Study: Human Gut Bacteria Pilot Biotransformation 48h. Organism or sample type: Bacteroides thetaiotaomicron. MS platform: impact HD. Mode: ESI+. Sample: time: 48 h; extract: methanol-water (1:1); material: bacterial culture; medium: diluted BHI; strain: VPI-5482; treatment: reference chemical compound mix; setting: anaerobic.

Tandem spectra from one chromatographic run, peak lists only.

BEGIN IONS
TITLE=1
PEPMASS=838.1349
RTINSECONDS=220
70.0686 100
86.0977 90
229.1559 108
245.1141 999
246.1177 100
340.1636 154
342.1889 132
344.1808 196
453.2472 130
455.2665 157
583.3267 290
584.3249 161
653.3605 201
827.4347 123
END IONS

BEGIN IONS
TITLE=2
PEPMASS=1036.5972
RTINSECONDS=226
227.1053 108
229.1543 101
245.1146 312
342.1823 95
344.1831 999
345.1856 178
360.1920 105
472.2396 101
583.3276 306
584.3273 128
827.4293 150
926.4955 274
927.4993 109
1032.5980 75
END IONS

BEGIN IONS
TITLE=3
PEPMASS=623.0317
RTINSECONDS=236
183.1508 94
211.1465 99
273.1364 171
301.1311 86
393.9699 162
413.9789 108
415.9745 111
455.9849 122
475.9939 172
477.9897 395
540.0048 916
541.0134 117
558.0172 350
623.0324 999
END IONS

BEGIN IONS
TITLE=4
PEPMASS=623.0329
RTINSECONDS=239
309.9513 37
325.1644 101
331.9549 86
393.9725 172
413.9778 116
415.9730 126
455.9888 126
457.9875 51
475.9955 170
477.9895 322
540.0065 777
541.0117 84
558.0164 328
623.0323 999
END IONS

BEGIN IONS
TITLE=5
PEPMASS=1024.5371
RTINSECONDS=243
245.1160 445
295.1663 650
296.1645 148
373.1726 221
392.2193 621
455.2675 193
511.2890 395
539.2861 999
540.2922 251
583.3233 499
584.3328 190
652.3689 751
653.3735 294
780.4334 184
END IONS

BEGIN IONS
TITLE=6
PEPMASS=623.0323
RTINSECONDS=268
331.9549 92
351.9600 84
353.9559 51
393.9704 208
413.9768 124
415.9734 113
455.9874 141
457.9791 48
475.9951 187
477.9902 328
540.0063 921
541.0097 85
558.0162 311
623.0316 999
END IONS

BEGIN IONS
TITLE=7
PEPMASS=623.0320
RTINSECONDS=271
331.9551 88
351.9598 61
393.9720 178
413.9783 128
415.9751 129
437.1926 69
455.9887 145
457.9821 56
475.9954 202
477.9898 366
540.0061 878
541.0102 72
558.0154 285
623.0325 999
END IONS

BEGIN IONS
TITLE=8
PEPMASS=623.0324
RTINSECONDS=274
289.9456 68
331.9560 102
351.9602 70
393.9712 151
413.9782 113
415.9719 167
455.9882 182
457.9871 48
475.9934 189
477.9912 367
540.0065 842
541.0085 86
558.0188 308
623.0321 999
END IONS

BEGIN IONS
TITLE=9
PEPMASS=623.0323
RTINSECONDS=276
287.9472 52
331.9549 65
351.9613 62
393.9720 189
413.9794 131
415.9738 87
455.9894 152
457.9850 53
475.9944 155
477.9902 338
540.0060 944
541.0081 75
558.0159 360
623.0320 999
END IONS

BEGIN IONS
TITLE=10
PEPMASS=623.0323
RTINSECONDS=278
289.9436 58
331.9551 88
351.9615 90
393.9706 155
395.9695 47
413.9772 140
415.9736 126
455.9876 171
475.9933 202
477.9892 337
540.0062 951
541.0112 79
558.0168 313
623.0330 999
END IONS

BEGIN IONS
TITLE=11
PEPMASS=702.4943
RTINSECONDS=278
60.0492 18
119.0877 34
240.2686 37
252.2680 81
270.2796 855
271.2825 206
272.2891 19
288.2914 999
289.2933 200
310.2697 29
337.1084 70
338.1107 22
389.1983 47
437.1982 43
END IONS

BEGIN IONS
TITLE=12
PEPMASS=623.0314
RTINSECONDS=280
270.2790 86
288.2903 115
331.9558 92
337.1065 148
393.9698 169
413.9774 117
415.9744 103
455.9879 169
475.9945 186
477.9902 342
540.0057 907
541.0081 95
558.0167 336
623.0317 999
END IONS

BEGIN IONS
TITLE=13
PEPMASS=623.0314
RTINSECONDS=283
289.9427 62
331.9563 87
351.9612 52
353.9558 57
393.9706 148
413.9767 120
415.9745 107
455.9886 146
475.9943 169
477.9892 339
540.0061 841
541.0110 88
558.0176 334
623.0321 999
END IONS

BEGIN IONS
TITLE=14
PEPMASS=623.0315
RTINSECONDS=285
289.9450 44
331.9538 67
351.9616 61
393.9729 162
413.9762 104
415.9725 102
455.9877 138
457.9824 51
475.9946 214
477.9897 338
540.0070 852
541.0116 109
558.0164 320
623.0321 999
END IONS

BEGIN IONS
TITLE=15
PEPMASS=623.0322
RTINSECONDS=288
289.9431 66
331.9533 76
351.9613 85
353.9582 49
393.9720 160
413.9789 107
415.9738 129
455.9867 159
475.9925 196
477.9899 363
540.0063 989
541.0066 110
558.0178 317
623.0322 999
END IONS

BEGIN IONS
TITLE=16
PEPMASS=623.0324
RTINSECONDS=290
289.9462 51
331.9544 76
351.9607 66
393.9714 195
413.9793 96
415.9731 137
455.9869 172
457.9854 55
475.9941 225
477.9893 312
540.0065 947
541.0077 116
558.0166 333
623.0323 999
END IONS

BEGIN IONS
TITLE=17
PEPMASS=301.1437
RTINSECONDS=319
113.0597 164
127.0878 57
200.0115 42
282.3163 999
283.3220 194
284.3287 48
END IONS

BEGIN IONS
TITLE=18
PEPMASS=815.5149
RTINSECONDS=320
176.0667 34
552.5341 78
553.5374 28
815.5131 999
END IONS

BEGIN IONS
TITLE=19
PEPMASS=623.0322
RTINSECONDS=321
331.9537 67
351.9604 56
353.9548 50
393.9703 206
413.9810 93
415.9768 131
455.9900 169
475.9943 165
477.9889 356
540.0081 879
541.0090 89
558.0173 307
559.0208 43
623.0328 999
END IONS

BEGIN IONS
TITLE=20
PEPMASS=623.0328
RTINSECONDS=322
289.9456 62
331.9571 78
351.9597 74
393.9703 154
413.9775 131
415.9731 120
455.9892 161
457.9855 54
475.9963 203
477.9908 364
540.0067 938
541.0075 77
558.0179 329
623.0317 999
END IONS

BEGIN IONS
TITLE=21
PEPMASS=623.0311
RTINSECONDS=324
291.9377 45
331.9539 115
351.9599 58
353.9527 68
393.9723 175
413.9762 128
415.9745 101
455.9865 161
475.9950 232
477.9900 370
540.0067 999
541.0073 130
558.0170 308
623.0309 943
END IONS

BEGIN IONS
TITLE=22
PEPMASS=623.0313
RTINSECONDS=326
287.9467 60
331.9538 126
351.9606 72
393.9695 153
413.9768 156
415.9701 130
455.9882 218
475.9937 235
477.9882 304
540.0060 998
541.0117 93
558.0175 375
621.4005 60
623.0330 999
END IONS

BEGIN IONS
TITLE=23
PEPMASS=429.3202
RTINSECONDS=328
261.1328 10
324.3280 133
325.3323 30
429.3201 999
END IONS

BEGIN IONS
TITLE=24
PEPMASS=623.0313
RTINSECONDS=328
289.9430 79
331.9524 73
351.9622 70
393.9721 184
413.9786 142
415.9742 117
455.9872 179
457.9892 57
475.9947 241
477.9910 308
540.0065 941
541.0099 119
558.0168 341
623.0323 999
END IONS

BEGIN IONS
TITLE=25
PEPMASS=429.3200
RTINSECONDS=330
324.3286 349
325.3270 52
343.2285 26
429.3193 999
END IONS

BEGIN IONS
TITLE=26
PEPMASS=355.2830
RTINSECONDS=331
121.0659 35
139.0203 55
142.9469 28
153.0371 47
179.0506 65
195.0838 111
287.1172 30
343.1745 306
344.1780 35
353.1598 337
355.2832 999
END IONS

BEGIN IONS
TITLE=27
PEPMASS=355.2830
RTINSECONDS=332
79.0219 35
153.0386 51
162.1049 37
179.0564 28
187.1098 27
343.1743 127
353.1581 247
355.2824 999
END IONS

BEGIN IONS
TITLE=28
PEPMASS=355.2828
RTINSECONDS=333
142.9452 31
343.1737 101
353.1592 278
355.2814 999
END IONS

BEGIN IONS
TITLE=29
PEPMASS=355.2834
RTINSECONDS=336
107.0902 48
324.3295 51
343.1751 55
353.1604 282
355.2819 999
END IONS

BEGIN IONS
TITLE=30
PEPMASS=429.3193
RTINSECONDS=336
324.3269 580
325.3329 109
429.3201 999
END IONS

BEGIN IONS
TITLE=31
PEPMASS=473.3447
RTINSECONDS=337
107.9672 28
128.0341 30
251.0469 160
252.0499 37
289.0876 60
307.1148 163
363.1767 208
364.1759 78
395.1722 30
473.3452 999
END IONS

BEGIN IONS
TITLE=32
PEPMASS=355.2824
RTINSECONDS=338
79.0224 41
95.0844 29
139.0190 33
195.0807 30
267.1221 32
324.3216 95
338.3445 31
343.1788 45
353.1566 259
355.2827 999
END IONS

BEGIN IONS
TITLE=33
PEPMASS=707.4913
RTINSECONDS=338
107.9673 9
133.0844 7
177.1106 8
196.9915 10
277.9275 7
318.2125 7
538.5515 8
707.4921 999
END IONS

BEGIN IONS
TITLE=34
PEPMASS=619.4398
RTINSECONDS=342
331.9552 117
351.9614 74
353.9529 67
393.9714 236
395.9671 57
413.9771 128
415.9731 125
455.9877 211
475.9934 212
477.9899 386
540.0073 999
541.0080 80
558.0156 365
619.4401 613
END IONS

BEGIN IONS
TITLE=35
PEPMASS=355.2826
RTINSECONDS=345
353.1587 108
355.2839 999
END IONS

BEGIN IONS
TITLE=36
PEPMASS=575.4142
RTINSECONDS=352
107.9673 119
176.0675 57
178.1397 48
192.9407 44
209.0827 43
211.1458 62
223.1525 73
251.1529 83
497.2806 80
575.4139 999
END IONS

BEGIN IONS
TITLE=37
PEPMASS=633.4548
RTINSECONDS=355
133.0860 25
304.2679 22
353.2664 132
545.4288 22
633.4551 999
END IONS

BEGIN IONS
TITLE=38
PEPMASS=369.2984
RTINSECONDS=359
91.0561 26
145.0291 24
369.2981 999
END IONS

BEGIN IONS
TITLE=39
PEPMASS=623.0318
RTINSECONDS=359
289.9433 57
291.9358 49
331.9535 83
351.9653 47
393.9701 144
413.9772 107
415.9691 105
455.9890 137
475.9944 178
477.9888 282
540.0066 928
541.0058 90
558.0167 371
623.0306 999
END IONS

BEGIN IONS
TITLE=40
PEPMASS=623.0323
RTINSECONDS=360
331.9518 91
351.9614 60
393.9710 172
413.9752 96
415.9737 125
455.9878 195
457.9809 60
475.9925 201
477.9906 343
540.0056 832
541.0092 91
558.0165 258
559.0224 42
623.0327 999
END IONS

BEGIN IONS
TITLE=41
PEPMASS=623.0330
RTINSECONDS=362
331.9603 80
351.9594 60
373.9653 45
393.9705 193
413.9781 107
415.9745 145
455.9875 176
457.9808 48
475.9922 208
477.9900 303
540.0076 880
541.0081 80
558.0169 283
623.0318 999
END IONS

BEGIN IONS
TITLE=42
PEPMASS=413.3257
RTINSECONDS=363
100.1174 25
107.9690 46
113.0616 28
161.0189 28
176.0686 30
413.3253 999
END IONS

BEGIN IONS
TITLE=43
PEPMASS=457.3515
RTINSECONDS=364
261.1299 20
457.3514 999
END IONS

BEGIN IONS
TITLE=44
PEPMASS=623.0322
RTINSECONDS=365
331.9521 86
351.9580 61
393.9694 169
413.9784 120
415.9733 144
455.9863 152
457.9855 65
475.9938 168
477.9900 408
540.0064 888
541.0083 109
558.0161 326
559.0250 61
623.0314 999
END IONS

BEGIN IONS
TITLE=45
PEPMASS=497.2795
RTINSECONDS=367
107.9699 97
176.0666 112
295.1531 97
441.2148 222
442.2234 115
497.2783 999
END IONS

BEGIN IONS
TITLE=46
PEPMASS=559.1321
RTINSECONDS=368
225.0657 111
228.0400 56
287.0138 60
299.0613 87
311.2951 71
355.0717 61
360.1997 55
557.3782 55
559.1342 999
END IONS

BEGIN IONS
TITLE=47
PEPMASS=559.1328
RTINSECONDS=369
107.9668 77
162.0502 43
164.9277 58
223.0630 142
225.0423 114
226.0483 56
227.0412 98
287.0086 63
299.0611 82
301.0662 153
301.2119 82
356.0737 68
357.0695 73
559.1305 999
END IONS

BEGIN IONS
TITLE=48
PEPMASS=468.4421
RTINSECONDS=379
81.0740 48
102.0930 187
107.9652 50
121.1021 43
123.1173 89
209.0870 55
237.1171 43
311.2966 721
312.2972 234
328.3213 230
368.3522 999
369.3566 365
370.3581 83
468.4418 659
END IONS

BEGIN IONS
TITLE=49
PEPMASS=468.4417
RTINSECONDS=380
85.0666 52
102.0936 164
107.9679 57
109.1067 40
123.1198 41
184.8898 42
311.2960 906
312.3008 213
328.3227 172
329.3297 44
368.3526 999
369.3567 411
370.3625 54
468.4408 547
END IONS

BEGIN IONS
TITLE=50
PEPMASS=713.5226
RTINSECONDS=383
81.0697 34
137.0605 33
328.2600 67
346.2721 137
347.2789 52
538.5151 42
554.4894 43
572.5038 999
573.5073 391
574.5074 111
END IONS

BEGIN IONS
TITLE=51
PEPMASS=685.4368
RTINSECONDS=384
107.9664 41
120.9682 58
123.0431 55
164.0084 155
445.1818 48
519.2641 94
523.4690 226
545.4544 155
546.4619 55
622.0328 113
623.0357 48
643.4387 64
685.4350 999
END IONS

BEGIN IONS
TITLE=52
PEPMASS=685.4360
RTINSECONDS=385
107.9698 67
120.9676 154
164.0088 237
176.0645 55
177.0567 52
196.9957 52
337.9569 51
481.2513 59
519.2583 50
523.4760 238
545.4525 154
622.0396 49
644.4308 63
685.4393 999
END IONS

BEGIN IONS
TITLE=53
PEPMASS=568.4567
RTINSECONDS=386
107.9725 67
123.1167 51
184.8909 94
191.0778 55
282.2814 124
283.2708 56
310.3065 104
311.2942 401
312.2967 67
313.3017 63
318.9177 82
368.3524 999
369.3589 230
568.4588 229
END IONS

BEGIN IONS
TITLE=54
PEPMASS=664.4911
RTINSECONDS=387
107.9680 62
184.8880 48
267.1277 56
268.2682 48
299.2585 63
337.1128 59
439.2000 53
495.2617 101
519.2480 68
523.4709 999
524.4780 313
525.4788 91
551.3322 98
607.4033 67
END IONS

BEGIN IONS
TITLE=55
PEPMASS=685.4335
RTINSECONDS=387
164.0088 174
191.0827 34
192.9456 42
520.2727 46
523.4775 84
524.4975 58
545.4519 63
622.0305 85
643.4338 61
683.4172 45
685.4354 999
END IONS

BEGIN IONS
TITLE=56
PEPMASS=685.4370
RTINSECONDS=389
120.9661 100
123.0405 57
164.0113 109
182.0182 38
520.2697 47
523.4751 172
524.4816 47
545.4515 38
622.0173 48
643.4277 60
685.4348 999
END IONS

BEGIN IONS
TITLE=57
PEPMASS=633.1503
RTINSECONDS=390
107.9687 72
224.0655 51
285.0143 72
286.0106 64
287.0167 52
299.0627 60
300.0690 44
301.0597 103
355.0731 130
356.0754 84
357.0671 189
359.0626 47
361.0285 58
633.1483 999
END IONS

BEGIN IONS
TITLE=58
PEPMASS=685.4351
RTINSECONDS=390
71.9823 38
100.0751 32
107.9689 47
164.0087 112
176.0630 57
209.0799 40
285.1310 40
334.2728 36
523.4773 91
545.4548 73
546.4913 49
622.0390 33
643.4230 42
685.4355 999
END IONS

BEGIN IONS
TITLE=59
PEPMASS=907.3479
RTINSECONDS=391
119.0863 9
769.2907 7
828.5023 5
886.3741 12
887.3735 14
907.3484 999
END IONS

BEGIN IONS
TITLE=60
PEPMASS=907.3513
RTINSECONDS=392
119.0876 12
124.0878 11
247.1655 5
515.2018 6
768.2795 6
886.3721 8
887.3856 16
907.3494 999
END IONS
